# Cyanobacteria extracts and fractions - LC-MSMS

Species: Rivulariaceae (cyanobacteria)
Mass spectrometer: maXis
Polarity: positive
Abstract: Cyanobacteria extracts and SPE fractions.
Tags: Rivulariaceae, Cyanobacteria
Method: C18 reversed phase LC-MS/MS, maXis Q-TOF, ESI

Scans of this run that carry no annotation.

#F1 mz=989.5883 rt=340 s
MZ	norm. int.
282.1679	9
367.2254	12
466.2617	15
495.2897	10
551.3169	30
552.3188	9
764.4330	26
765.4376	11
774.4540	100
775.4576	44
776.4592	12
863.5034	12
948.5577	31
949.5601	16

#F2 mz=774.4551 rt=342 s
MZ	norm. int.
169.1104	13
197.1083	28
282.1682	100
283.1693	16
367.2256	51
368.2273	13
390.2070	8
391.1908	11
393.2067	8
408.2186	11
495.2901	25
496.2928	8
623.3503	11
774.4536	64

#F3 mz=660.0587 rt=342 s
MZ	norm. int.
183.0908	26
197.1082	33
225.1047	61
254.1373	40
282.1684	100
299.1592	27
310.1638	64
339.1910	38
367.2253	46
381.2056	64
398.2321	34
466.2640	56
495.2893	29
653.3997	32

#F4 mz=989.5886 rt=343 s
MZ	norm. int.
282.1678	15
367.2260	18
466.2625	27
495.2878	15
551.3180	37
552.3190	17
764.4327	33
765.4376	15
774.4534	100
775.4581	43
776.4617	12
863.5031	13
948.5593	35
949.5602	15

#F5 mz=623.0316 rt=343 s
MZ	norm. int.
289.9298	5
331.9427	7
351.9522	8
393.9635	15
413.9709	13
415.9655	13
455.9822	14
457.9798	6
475.9901	22
477.9851	31
540.0039	88
541.0074	10
558.0149	26
623.0318	100

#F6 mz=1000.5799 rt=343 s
MZ	norm. int.
381.2075	11
466.2632	31
551.3153	42
552.3213	10
764.4359	35
765.4344	14
774.4524	10
796.4362	100
797.4424	48
798.4419	13
863.4989	11
864.5078	9
948.5565	38
949.5654	19

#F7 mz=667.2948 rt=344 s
MZ	norm. int.
195.0423	15
237.0929	9
281.0857	31
282.0870	6
323.1360	19
367.1277	39
368.1299	5
409.1775	29
410.1803	7
453.1676	19
495.2166	17
539.2068	7
581.2590	12
667.2944	100

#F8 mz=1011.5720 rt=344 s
MZ	norm. int.
551.3226	5
728.1619	4
764.4327	5
766.4361	4
775.4762	5
796.4316	11
797.4407	4
948.5552	5
1008.0566	43
1008.5582	48
1009.0588	28
1009.5594	12
1010.0708	6
1011.5724	100

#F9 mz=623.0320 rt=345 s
MZ	norm. int.
289.9302	6
331.9425	10
351.9514	9
393.9634	19
413.9701	11
415.9670	11
455.9831	16
457.9808	6
475.9886	17
477.9853	33
540.0042	81
541.0063	10
558.0152	29
623.0315	100

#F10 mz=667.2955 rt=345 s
MZ	norm. int.
195.0402	8
281.0864	20
295.1042	15
309.1196	7
323.1345	13
367.1270	16
395.1623	14
409.1779	11
453.1698	9
481.2014	8
495.2208	17
567.2335	8
581.2615	7
667.2950	100

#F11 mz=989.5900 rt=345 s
MZ	norm. int.
282.1685	16
367.2249	16
466.2615	16
495.2921	11
551.3181	30
552.3163	15
764.4351	29
765.4381	19
774.4554	100
775.4587	42
776.4645	14
863.5020	12
948.5599	35
949.5677	19

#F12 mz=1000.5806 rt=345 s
MZ	norm. int.
339.1931	10
381.1959	11
466.2612	32
551.3168	37
552.3243	22
764.4363	28
765.4391	12
774.4616	14
796.4353	100
797.4385	39
798.4421	19
863.4981	11
948.5636	38
949.5604	19

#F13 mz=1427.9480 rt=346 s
MZ	norm. int.
495.3235	1
513.3359	1
722.4555	2
722.9575	2
723.4664	3
724.4719	1
727.4642	4
728.4681	2
1425.9222	1
1427.9484	100

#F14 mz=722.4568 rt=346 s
MZ	norm. int.
143.0443	29
183.1164	7
223.1523	17
256.1354	9
265.1306	7
271.1067	10
311.1420	6
329.1524	12
337.1590	56
338.1628	11
370.2104	9
372.2077	6
413.2142	21
722.4567	100

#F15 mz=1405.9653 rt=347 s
MZ	norm. int.
143.0444	52
183.1162	28
223.1515	100
251.1122	26
263.1856	43
347.2123	19
569.3818	18
583.3976	22
601.4088	33
619.4193	25
633.4363	35
687.4692	22
705.4802	73
706.4834	27

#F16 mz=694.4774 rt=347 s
MZ	norm. int.
107.0547	13
123.0521	16
129.0277	16
143.0445	68
147.0912	14
155.0822	15
165.1040	11
183.1166	36
207.0822	15
223.1517	100
224.1548	13
251.1119	26
263.1858	34
267.2169	12

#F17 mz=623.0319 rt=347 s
MZ	norm. int.
291.9276	4
331.9431	8
351.9491	6
393.9631	15
413.9701	10
415.9671	9
455.9814	15
457.9785	4
475.9903	17
477.9850	29
540.0040	82
541.0045	10
558.0156	24
623.0316	100

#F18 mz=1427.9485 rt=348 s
MZ	norm. int.
495.3247	1
513.3369	1
722.4576	4
722.9586	3
723.4652	5
723.9614	1
724.4714	2
727.4645	5
728.4668	2
743.4275	1
937.5937	1
1425.9324	1
1427.9480	100

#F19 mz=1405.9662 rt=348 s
MZ	norm. int.
143.0445	54
183.1164	32
223.1516	100
251.1120	27
263.1859	42
347.2122	21
387.2454	18
583.3977	21
601.4100	30
619.4209	20
633.4358	28
687.4697	21
705.4807	58
706.4834	27

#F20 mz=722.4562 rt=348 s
MZ	norm. int.
143.0445	36
207.0829	9
223.1516	19
256.1360	12
271.1087	12
289.1191	9
329.1544	15
337.1584	60
338.1628	12
369.1851	9
370.2094	11
381.1889	11
413.2152	23
722.4567	100

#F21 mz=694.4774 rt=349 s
MZ	norm. int.
97.0327	15
123.0524	22
129.0265	18
143.0443	68
147.0919	18
155.0819	17
165.1045	18
183.1164	55
205.1398	16
207.0807	22
215.1470	16
223.1512	100
251.1137	25
263.1863	37

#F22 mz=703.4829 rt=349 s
MZ	norm. int.
123.0518	12
129.0276	12
135.0893	11
143.0443	66
155.0819	17
183.1162	53
207.0820	14
215.1461	12
223.1515	100
224.1535	14
245.1729	13
251.1121	21
263.1851	28
373.2630	11

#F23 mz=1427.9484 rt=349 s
MZ	norm. int.
223.1511	1
495.3250	1
513.3326	1
722.4573	1
722.9612	1
723.4667	4
724.4735	1
727.4615	6
728.4683	2
937.5898	1
938.5914	1
1425.9268	4
1427.9476	100

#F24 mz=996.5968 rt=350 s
MZ	norm. int.
282.1680	12
381.2408	14
466.2619	17
509.3048	11
551.3179	31
552.3192	11
764.4350	29
765.4366	13
788.4700	100
789.4727	46
790.4767	14
863.5049	12
948.5582	34
949.5589	17

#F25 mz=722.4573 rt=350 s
MZ	norm. int.
143.0451	41
183.1160	12
207.0827	15
223.1508	46
251.1100	10
256.1391	10
265.1355	11
271.1082	13
289.1194	10
329.1534	19
337.1594	73
338.1648	10
413.2174	18
722.4568	100

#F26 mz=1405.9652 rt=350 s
MZ	norm. int.
143.0447	37
183.1160	28
215.1445	15
223.1515	100
251.1110	16
263.1843	34
347.2180	15
379.2395	16
583.4006	17
601.4093	19
619.4185	15
633.4389	20
705.4825	43
706.4818	16

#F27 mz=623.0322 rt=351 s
MZ	norm. int.
289.9308	6
331.9438	8
351.9515	8
393.9643	16
413.9715	10
415.9659	9
455.9830	18
457.9779	5
475.9898	17
477.9850	29
540.0036	81
541.0063	8
558.0149	27
623.0323	100

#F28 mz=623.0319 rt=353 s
MZ	norm. int.
289.9296	6
331.9434	12
351.9511	8
393.9632	21
413.9706	11
415.9662	12
455.9827	18
457.9769	5
475.9885	19
477.9855	35
540.0042	90
541.0064	10
558.0150	31
623.0318	100

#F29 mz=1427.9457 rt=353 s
MZ	norm. int.
223.1534	6
391.2794	2
727.4576	7
1183.7487	4
1184.7407	3
1423.9167	4
1424.9269	6
1425.9355	95
1427.9453	100

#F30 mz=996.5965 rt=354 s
MZ	norm. int.
282.1673	15
381.2390	12
408.2162	11
466.2646	17
551.3177	36
552.3182	13
764.4313	40
765.4377	15
774.4541	15
788.4713	100
789.4743	38
790.4799	11
948.5660	29
949.5548	13

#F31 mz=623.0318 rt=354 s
MZ	norm. int.
331.9436	11
351.9505	6
353.9458	5
393.9640	19
413.9698	13
415.9677	12
455.9825	18
457.9789	6
475.9896	20
477.9848	32
540.0032	81
541.0062	9
558.0146	25
623.0315	100

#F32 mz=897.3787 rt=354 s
MZ	norm. int.
281.0858	7
367.1292	9
381.1443	4
453.1680	9
467.1862	7
539.2092	8
540.2129	3
553.2230	8
625.2490	5
639.2639	7
711.2883	4
725.2994	6
811.3391	6
897.3776	100

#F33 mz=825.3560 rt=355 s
MZ	norm. int.
281.0866	11
295.1037	9
367.1263	8
381.1453	10
395.1604	6
453.1693	7
467.1844	12
481.1949	8
539.2108	6
553.2227	6
567.2406	11
653.2802	6
739.3195	7
825.3562	100

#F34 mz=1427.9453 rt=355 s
MZ	norm. int.
223.1516	1
513.3382	1
722.4575	1
722.9670	1
723.4637	2
724.4715	2
727.4650	4
728.4615	1
937.5900	1
1424.9131	1
1425.9291	12
1427.9476	100

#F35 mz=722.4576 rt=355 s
MZ	norm. int.
143.0442	26
223.1506	29
263.1861	9
289.1188	9
329.1525	12
337.1584	49
338.1620	10
369.1833	9
370.2089	40
370.7132	15
381.1859	9
397.1483	15
413.2138	23
722.4562	100

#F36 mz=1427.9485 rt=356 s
MZ	norm. int.
495.3242	1
513.3354	1
722.4587	2
722.9569	1
723.4653	3
724.4701	1
727.4639	5
728.4678	2
937.5931	1
1425.9358	3
1427.9479	100

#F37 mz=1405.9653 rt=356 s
MZ	norm. int.
143.0444	38
223.1512	100
224.1549	15
251.1119	21
263.1855	32
405.2936	14
569.3821	15
583.3997	19
601.4095	24
619.4212	17
633.4367	26
665.4630	14
705.4801	49
706.4834	22

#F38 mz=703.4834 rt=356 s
MZ	norm. int.
101.0285	9
123.0520	11
129.0271	10
143.0444	59
147.0916	10
155.0817	12
161.1086	9
183.1164	23
207.0825	17
223.1513	100
224.1548	14
251.1125	22
263.1860	23
265.1285	10

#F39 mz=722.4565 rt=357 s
MZ	norm. int.
143.0444	25
207.0833	9
223.1513	26
251.1116	8
256.1349	12
329.1543	10
337.1582	41
338.1623	8
370.2109	41
370.7123	13
381.1867	8
397.1463	8
413.2142	17
722.4565	100

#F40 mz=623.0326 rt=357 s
MZ	norm. int.
289.9316	5
331.9432	9
351.9511	6
393.9628	17
413.9703	10
415.9648	11
455.9831	15
457.9788	5
475.9893	19
477.9850	31
540.0042	83
541.0058	9
558.0145	27
623.0328	100

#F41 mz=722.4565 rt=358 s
MZ	norm. int.
143.0444	29
207.0831	9
223.1513	26
256.1358	14
271.1074	8
329.1527	11
337.1585	48
338.1616	8
369.1869	8
370.2103	41
370.7123	17
397.1460	9
413.2141	21
722.4562	100

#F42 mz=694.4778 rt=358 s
MZ	norm. int.
101.0292	12
121.0723	16
123.0526	19
143.0446	82
147.0916	17
155.0821	14
183.1164	48
191.1220	13
207.0814	14
223.1508	100
224.1547	14
251.1117	21
263.1865	36
289.2036	13

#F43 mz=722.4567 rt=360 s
MZ	norm. int.
143.0444	26
183.1158	11
223.1512	9
256.1354	16
271.1075	8
289.1171	7
329.1530	12
337.1586	49
338.1623	9
370.2101	25
370.7120	10
381.1866	7
413.2136	16
722.4565	100

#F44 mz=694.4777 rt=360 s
MZ	norm. int.
121.0723	12
123.0522	19
129.0274	16
143.0449	75
147.0911	17
163.0877	12
183.1171	43
191.1230	14
205.1401	14
207.0822	15
223.1514	100
224.1539	18
251.1119	29
263.1864	36

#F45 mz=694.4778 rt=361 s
MZ	norm. int.
101.0289	17
123.0512	16
135.0900	12
143.0444	53
155.0846	16
161.1080	14
175.1235	12
183.1165	35
205.1397	12
207.0824	15
223.1512	100
251.1125	31
263.1859	34
267.2166	14

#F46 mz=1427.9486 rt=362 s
MZ	norm. int.
495.3266	1
513.3358	1
722.4567	2
722.9578	2
723.4666	4
724.4699	1
725.4683	1
727.4628	4
728.4669	2
937.5947	1
1425.9325	5
1427.9481	100

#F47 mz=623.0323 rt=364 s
MZ	norm. int.
289.9318	5
331.9423	7
351.9506	5
393.9635	13
413.9700	12
415.9665	8
455.9820	14
457.9775	5
475.9878	14
477.9847	28
540.0038	75
541.0068	9
558.0150	24
623.0315	100

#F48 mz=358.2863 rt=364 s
MZ	norm. int.
76.0039	46
97.0328	29
107.0546	30
109.0708	29
111.0868	28
121.0719	44
135.0900	58
139.0859	43
149.1090	55
163.1246	37
177.1416	33
191.1608	33
247.2263	100
265.2365	36

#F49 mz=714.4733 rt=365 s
MZ	norm. int.
99.0489	20
101.0279	22
143.0446	100
155.0811	20
161.1083	18
183.1161	46
223.1516	73
263.1861	18
267.2206	17
339.1929	17
659.4140	23
691.4336	19
709.4539	37
714.4664	17

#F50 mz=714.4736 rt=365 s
MZ	norm. int.
101.0279	18
143.0441	100
147.0919	27
155.0842	17
183.1162	76
207.0824	24
223.1515	91
263.1843	29
265.0894	25
267.2154	17
659.4141	32
691.4406	37
709.4506	76
710.4535	21

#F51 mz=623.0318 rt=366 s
MZ	norm. int.
289.9312	4
331.9431	8
351.9514	5
393.9655	16
413.9700	10
415.9664	10
455.9827	16
457.9804	4
475.9899	14
477.9863	30
540.0046	80
541.0059	8
558.0150	27
623.0316	100

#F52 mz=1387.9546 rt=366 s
MZ	norm. int.
143.0444	54
183.1161	24
223.1516	100
251.1121	24
263.1856	40
267.2166	23
347.2133	20
405.2567	19
569.3793	18
601.4092	29
633.4353	22
687.4709	19
705.4811	51
706.4881	21

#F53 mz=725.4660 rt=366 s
MZ	norm. int.
143.0447	43
183.1162	15
256.1358	25
271.1078	16
329.1529	19
337.1583	79
338.1620	15
370.2097	45
370.7125	21
413.2146	28
722.4567	100
722.9588	75
723.4600	55
725.4642	46

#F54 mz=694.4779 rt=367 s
MZ	norm. int.
101.0283	12
107.0546	12
121.0730	12
123.0524	17
143.0444	71
147.0911	16
155.0829	16
183.1162	35
207.0813	18
223.1514	100
224.1547	15
251.1120	25
263.1864	30
267.2168	14

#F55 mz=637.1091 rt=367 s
MZ	norm. int.
286.9902	1
357.0630	1
361.0137	1
563.3069	1
619.0961	1
620.0990	1
635.1529	1
637.1082	100

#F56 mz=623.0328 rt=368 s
MZ	norm. int.
289.9296	4
331.9427	7
351.9490	6
393.9630	17
413.9712	12
415.9669	9
455.9827	16
457.9804	4
475.9897	15
477.9867	30
540.0038	87
541.0070	9
558.0149	25
623.0321	100

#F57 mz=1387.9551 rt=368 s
MZ	norm. int.
123.0513	40
143.0441	73
183.1176	22
223.1519	100
251.1102	33
263.1853	53
569.3826	32
599.3908	28
619.4185	25
649.4312	73
650.4313	24
705.4821	77
706.4878	33
1384.9286	27

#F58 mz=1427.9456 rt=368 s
MZ	norm. int.
723.4659	3
727.4636	6
728.4676	2
1423.9199	6
1424.9200	11
1425.9335	65
1427.9460	100

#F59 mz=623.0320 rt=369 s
MZ	norm. int.
289.9297	4
331.9435	8
351.9498	6
373.9568	5
393.9637	19
413.9701	12
415.9671	10
455.9834	13
475.9887	16
477.9855	28
540.0031	84
541.0090	8
558.0148	26
623.0322	100

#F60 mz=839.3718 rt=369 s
MZ	norm. int.
281.0870	9
323.1353	4
367.1284	11
409.1764	9
453.1661	15
495.2168	13
539.2075	11
581.2551	8
625.2475	5
667.2960	6
711.2885	4
753.3374	7
754.3359	4
839.3721	100

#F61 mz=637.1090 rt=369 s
MZ	norm. int.
91.0237	8
145.0783	6
239.1633	5
355.2754	6
391.1649	5
483.3421	6
501.0978	5
563.3002	12
612.1984	6
634.1511	13
634.3450	6
635.1545	15
637.1086	100

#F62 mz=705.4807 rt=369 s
MZ	norm. int.
97.0324	31
143.0433	40
155.0840	24
165.1035	28
183.1170	47
223.1515	100
224.1557	25
263.1857	35
643.1718	56
645.1735	31
671.1694	65
672.1723	33
673.1682	37
703.4346	31

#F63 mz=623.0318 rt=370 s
MZ	norm. int.
289.9306	5
331.9420	9
351.9521	8
353.9464	6
393.9627	17
413.9713	14
415.9667	12
455.9821	20
475.9905	18
477.9858	30
540.0043	85
541.0081	9
558.0153	28
623.0322	100

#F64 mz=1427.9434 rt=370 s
MZ	norm. int.
143.0453	2
183.1179	2
223.1491	4
263.1837	2
723.4669	3
727.4611	5
728.4688	2
1423.9204	7
1424.9221	11
1425.7462	2
1425.9324	76
1427.9452	100

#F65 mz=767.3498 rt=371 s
MZ	norm. int.
281.0869	14
295.1053	6
323.1357	7
337.1519	6
367.1278	13
381.1445	13
423.1952	11
453.1696	12
467.1863	9
509.2333	17
553.2181	5
595.2729	9
681.3030	7
767.3501	100

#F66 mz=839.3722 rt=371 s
MZ	norm. int.
183.1174	8
281.0817	7
367.1217	6
395.1634	5
453.1656	15
467.1825	9
481.1954	7
495.2110	6
539.2050	9
553.2146	5
567.2400	6
668.2889	6
753.3589	5
839.3729	100

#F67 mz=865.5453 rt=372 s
MZ	norm. int.
101.0282	29
155.0834	29
167.0479	33
181.0998	25
223.1516	100
249.1686	55
339.1726	35
359.2476	35
429.2567	25
595.4022	27
631.4209	33
681.4604	37
699.4659	99
700.4688	42

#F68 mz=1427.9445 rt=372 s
MZ	norm. int.
145.0805	1
183.1139	1
223.1502	2
249.1669	3
263.1874	3
351.2832	1
677.3740	1
723.4619	4
727.4625	4
728.4641	2
1423.9231	17
1424.9246	24
1425.9307	62
1427.9435	100

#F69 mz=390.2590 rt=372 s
MZ	norm. int.
107.9811	50
148.9975	17
149.0188	9
167.0329	16
207.0126	25
223.0457	37
224.0490	8
225.0255	100
226.0288	23
227.0227	17
281.0379	18
299.0496	35
300.0510	12
301.0476	7

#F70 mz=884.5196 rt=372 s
MZ	norm. int.
95.0175	9
101.0287	22
167.0507	10
183.1184	10
223.1542	18
249.1295	10
455.2425	17
719.3990	10
737.4213	34
738.4087	9
751.3195	13
804.4863	13
804.9711	11
884.5195	100

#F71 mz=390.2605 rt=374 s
MZ	norm. int.
107.9810	60
148.9990	25
149.0179	14
167.0309	13
207.0129	34
208.0134	8
223.0465	41
224.0454	9
225.0254	100
226.0257	22
227.0200	19
281.0372	12
299.0484	46
300.0511	13

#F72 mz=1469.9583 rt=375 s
MZ	norm. int.
495.3278	1
513.3378	1
709.4508	1
723.4710	2
724.4753	1
769.4739	6
770.4800	2
771.4806	1
979.6151	1
1469.9587	100

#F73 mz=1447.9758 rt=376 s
MZ	norm. int.
129.0281	16
143.0443	52
183.1157	22
223.1515	100
224.1545	16
251.1123	26
263.1855	29
405.2916	16
423.3052	15
583.3951	17
601.4084	22
633.4360	30
747.4926	25
1444.9347	17

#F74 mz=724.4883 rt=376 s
MZ	norm. int.
101.0283	13
123.0530	11
129.0273	34
143.0443	52
147.0926	11
155.0825	13
183.1167	31
207.0818	18
223.1511	100
224.1558	11
251.1130	17
263.1856	20
307.2161	11
405.2939	12

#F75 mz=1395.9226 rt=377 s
MZ	norm. int.
495.3251	1
706.4442	2
706.9453	2
707.4464	1
709.4555	2
710.4561	1
1393.9111	1
1395.9222	100

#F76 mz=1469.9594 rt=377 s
MZ	norm. int.
495.3300	1
513.3367	1
709.4672	1
723.4714	3
724.4670	1
769.4758	8
770.4780	2
771.4865	1
1395.9189	1
1396.9141	1
1397.9291	1
1398.9340	1
1469.9592	100

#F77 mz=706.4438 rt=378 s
MZ	norm. int.
155.0822	10
183.1158	24
223.1515	29
263.1855	9
282.1540	15
290.1716	13
337.1586	9
363.2016	14
369.1864	8
397.1448	30
421.2181	8
479.2624	13
564.3232	9
706.4425	100

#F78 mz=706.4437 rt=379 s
MZ	norm. int.
129.0262	14
139.0858	11
183.1152	25
215.1478	10
223.1509	25
267.2162	10
282.1500	11
363.2008	11
369.1878	13
397.1453	23
461.2549	11
479.2683	12
697.4385	11
706.4412	100

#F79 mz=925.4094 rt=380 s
MZ	norm. int.
281.0855	7
367.1262	9
409.1770	4
453.1689	10
454.1708	4
495.2193	8
539.2093	8
581.2569	8
625.2479	5
667.2954	6
711.2865	4
753.3370	4
839.3738	4
925.4100	100

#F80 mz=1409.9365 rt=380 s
MZ	norm. int.
143.0435	2
223.1506	3
225.1673	1
263.1856	2
267.2151	1
295.2160	1
319.2473	1
513.3358	1
709.4514	4
710.4545	1
723.4721	4
724.4812	1
1407.9093	1
1409.9349	100

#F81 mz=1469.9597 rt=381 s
MZ	norm. int.
513.3448	1
709.4234	1
723.4693	2
725.4315	1
727.4585	3
765.4756	3
766.4971	1
769.4730	3
979.5961	1
1409.9248	1
1411.9385	1
1465.9156	1
1467.9410	1
1469.9597	100

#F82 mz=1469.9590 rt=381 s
MZ	norm. int.
495.3270	1
709.4495	1
723.4661	1
727.4664	3
728.4700	1
765.4721	2
766.4899	1
769.4758	4
770.4730	1
979.6082	1
1465.9368	1
1466.9041	1
1467.9307	1
1469.9600	100

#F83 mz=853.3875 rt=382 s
MZ	norm. int.
281.0851	5
295.1042	6
367.1317	7
381.1444	6
409.1833	5
453.1670	8
467.1838	6
509.2353	9
539.2039	5
553.2250	6
581.2651	5
595.2761	6
767.3547	6
853.3884	100

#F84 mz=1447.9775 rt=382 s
MZ	norm. int.
123.0528	17
129.0263	17
143.0447	81
183.1159	24
223.1509	100
251.1136	17
263.1858	55
267.2177	22
405.2927	25
583.3982	19
601.4088	28
633.4368	30
683.4738	20
1444.9253	21

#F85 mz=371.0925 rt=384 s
MZ	norm. int.
73.0107	20
149.0199	10
266.9839	51
267.9857	13
268.9655	28
281.0381	17
283.0168	11
284.9960	100
285.9970	20
286.9930	15
299.0494	41
300.0501	10
303.0086	10
355.0597	11

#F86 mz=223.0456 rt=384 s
MZ	norm. int.
73.0105	5
150.9990	6
169.0125	7
189.0002	4
190.9803	77
191.9808	9
192.9769	7
196.9554	7
207.0129	93
208.0139	13
208.9928	100
209.9929	12
210.9897	8
214.9672	3

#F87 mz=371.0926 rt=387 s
MZ	norm. int.
73.0107	32
91.0240	10
167.0325	9
266.9848	53
267.9841	8
268.9652	28
281.0380	14
283.0173	11
284.9962	100
285.9964	19
286.9924	16
299.0479	38
303.0081	8
355.0613	11

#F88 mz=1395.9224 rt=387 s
MZ	norm. int.
495.3265	1
706.4427	2
706.9449	2
707.4455	1
709.4507	2
710.4595	1
1393.9060	6
1395.9222	100

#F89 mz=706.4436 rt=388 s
MZ	norm. int.
123.0520	12
139.0856	10
155.0809	13
161.1086	9
183.1169	40
223.1521	16
256.1361	11
282.1539	12
290.1690	16
337.1575	14
395.2051	10
397.1459	21
479.2619	13
706.4420	100

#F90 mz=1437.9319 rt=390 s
MZ	norm. int.
223.1514	1
495.3322	1
709.4715	1
727.4442	1
751.4689	1
752.4681	1
966.5674	1
1437.9314	100

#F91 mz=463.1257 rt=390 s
MZ	norm. int.
207.0131	21
223.0458	66
224.0465	15
225.0255	96
226.0254	18
227.0212	10
281.0375	38
282.0381	11
283.0207	10
284.9977	14
299.0492	100
300.0500	31
301.0476	18
355.0610	13
